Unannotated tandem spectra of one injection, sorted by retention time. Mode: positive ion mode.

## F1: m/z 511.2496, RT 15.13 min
{"MZ": [177.1794,218.9693,222.1678,260.9989,267.1126,268.1260,283.3342,329.3639,359.9920,391.2344,425.0724,441.1475,450.0529,455.1613,456.2650,493.8218,495.3172,503.1344],
 "I": [6,2,4,6,100,75,5,14,3,3,5,5,2,18,6,12,7,22]}

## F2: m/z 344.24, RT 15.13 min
{"MZ": [113.0163,130.8891,145.1391,147.1320,156.8730,161.0945,167.1680,187.1747,203.0518,213.0013,227.1453,228.1202,233.0713,237.2061,241.0352,245.2128,255.1408,265.3178,267.0619,273.1399,281.2002,287.0191,291.1609,298.0742,299.0306,301.1363,302.1671,307.0335,308.1484,309.0871,309.7365,315.9658,323.1966,326.1784,326.7853,335.2219],
 "I": [10,35,14,28,7,32,16,8,4,10,46,7,10,41,8,4,11,12,20,100,27,12,92,21,17,6,8,4,12,53,28,4,14,55,11,12]}

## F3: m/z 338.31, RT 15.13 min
{"MZ": [113.9223,138.1678,170.0270,200.0995,214.1288,221.9738,236.2506,238.1515,254.2279,268.2070,270.2337,296.8529,311.3016],
 "I": [4,9,9,3,12,2,12,38,7,100,57,2,3]}

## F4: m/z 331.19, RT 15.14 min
{"MZ": [107.0259,133.1474,167.0088,175.0915,182.9833,184.9887,186.9571,199.1007,201.1558,203.2104,215.2125,216.9839,221.2745,229.1108,231.0722,234.9600,239.0402,248.9047,252.9664,267.0474,277.2179,285.2115,286.8143,288.8314,295.1095,301.0808,303.2577,313.1339],
 "I": [2,3,2,3,5,5,5,8,5,3,3,3,3,5,2,2,3,4,3,7,9,18,4,2,29,2,3,100]}

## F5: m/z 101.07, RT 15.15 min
{"MZ": [54.9928,58.9205,72.9768,79.9478,82.9711],
 "I": [11,100,10,4,46]}

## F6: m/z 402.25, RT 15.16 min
{"MZ": [151.0059,157.1238,161.2011,184.9909,208.1636,249.0571,283.1774,285.3120,287.2460,293.1993,295.1103,303.2206,312.8958,322.0587,331.1881,339.1878,343.1400,349.1316,366.4172,367.1754,384.0983,385.1639,387.2604,393.1475],
 "I": [5,3,3,4,2,11,2,10,2,4,6,12,19,3,78,4,3,100,6,16,4,5,3,4]}

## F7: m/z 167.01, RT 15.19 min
{"MZ": [125.9246,136.9889,139.0744,148.9831],
 "I": [100,41,11,3]}

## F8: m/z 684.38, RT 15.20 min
{"MZ": [266.2807,276.9544,340.9571,355.0840,400.8049,423.3294,429.2115,471.5000,495.9572,505.1553,522.5368,530.3174,562.9913,590.8923,592.4484,597.7500,638.0340,641.0944,648.5439,666.3769],
 "I": [60,22,28,36,56,44,8,4,7,29,19,52,35,12,100,5,43,33,23,21]}

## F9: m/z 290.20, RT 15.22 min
{"MZ": [109.0671,110.0198,122.9466,130.0891,149.0716,151.1157,161.9759,182.1192,185.0267,188.2009,211.1298,213.1331,216.1801,217.2056,222.1228,230.2365,231.2325,233.1829,236.2710,239.0902,244.1469,245.0438,245.9917,247.1256,247.8304,249.1136,249.8754,263.2840,272.1534,273.0893],
 "I": [24,12,3,8,5,4,3,3,2,3,12,14,10,5,2,18,6,15,6,4,6,100,5,4,5,11,4,4,43,17]}

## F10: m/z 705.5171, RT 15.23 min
{"MZ": [301.3168,304.2166,314.0297,353.1932,371.2032,455.4599,457.2745,484.5567,615.1524,617.7385,647.6729,669.1084,669.6958,687.2420,687.9465],
 "I": [3,3,3,12,6,6,2,11,3,4,3,18,19,100,4]}

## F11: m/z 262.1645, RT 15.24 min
{"MZ": [185.1312,217.0454,218.1153,221.0361,222.0039,227.1788,245.1144,246.0251],
 "I": [2,18,4,6,4,3,18,100]}

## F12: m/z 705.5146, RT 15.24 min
{"MZ": [259.2041,358.0609,406.0833,469.2112,481.4434,537.1442,598.2817,622.3619,625.1148,670.0251,688.1367],
 "I": [4,16,3,5,11,5,10,7,12,14,100]}

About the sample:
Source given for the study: sea water
MS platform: TSQ Vantage (Thermo Scientific)
Sample: method: reverse phase LC, TSQ Vantage SRM, ESI; material: surface seawater; setting: coastal bay, surface water
Study: MetaboLights MTBLS293 - GNPS Metabolites from surface seawater collected in Narragansett Bay
